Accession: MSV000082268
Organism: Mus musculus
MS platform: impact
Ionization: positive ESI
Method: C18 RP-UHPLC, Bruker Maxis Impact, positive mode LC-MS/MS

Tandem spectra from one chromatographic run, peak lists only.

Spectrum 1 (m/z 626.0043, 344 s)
99.9863 | 5%
478.9963 | 4%
540.0051 | 4%
541.0081 | 9%
559.0161 | 4%
622.0274 | 18%
623.0324 | 100%
624.0354 | 18%

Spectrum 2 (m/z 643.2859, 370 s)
176.9916 | 13%
203.0517 | 15%
265.0074 | 27%
283.0172 | 71%
337.2714 | 10%
357.0529 | 6%
361.2768 | 22%
362.2811 | 12%
401.2682 | 13%
402.2714 | 6%
463.2190 | 36%
464.2228 | 14%
481.2337 | 20%
643.2867 | 100%

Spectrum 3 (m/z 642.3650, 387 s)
122.0594 | 7%
140.0680 | 8%
152.0707 | 23%
188.0916 | 35%
189.0952 | 6%
206.1033 | 13%
220.0333 | 8%
339.2893 | 100%
340.2922 | 26%
540.3070 | 16%
558.3212 | 42%
559.3234 | 14%
588.3321 | 5%
606.3398 | 10%

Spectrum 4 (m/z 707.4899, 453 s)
425.2165 | 2%
425.2891 | 5%
426.2171 | 2%
426.2870 | 2%
704.5340 | 1%
707.4923 | 100%

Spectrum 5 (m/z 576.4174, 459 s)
575.4135 | 100%
576.4167 | 33%

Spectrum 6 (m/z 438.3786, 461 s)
89.0597 | 93%
133.0840 | 100%
177.1072 | 17%
239.1462 | 50%
240.1485 | 15%

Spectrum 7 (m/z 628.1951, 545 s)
223.0640 | 57%
225.0464 | 16%
266.9973 | 10%
281.0507 | 16%
285.0101 | 34%
299.0612 | 56%
300.0600 | 13%
355.0709 | 100%
356.0707 | 39%
357.0675 | 18%
359.0269 | 28%
360.0284 | 15%
371.1044 | 24%
372.1016 | 12%

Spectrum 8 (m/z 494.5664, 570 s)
270.3190 | 5%
301.8062 | 3%
318.7885 | 6%
336.8064 | 7%
381.7990 | 5%
494.5673 | 100%

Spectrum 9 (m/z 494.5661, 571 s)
318.7926 | 7%
336.8032 | 8%
381.7993 | 6%
408.7891 | 3%
492.5515 | 4%
494.5675 | 100%
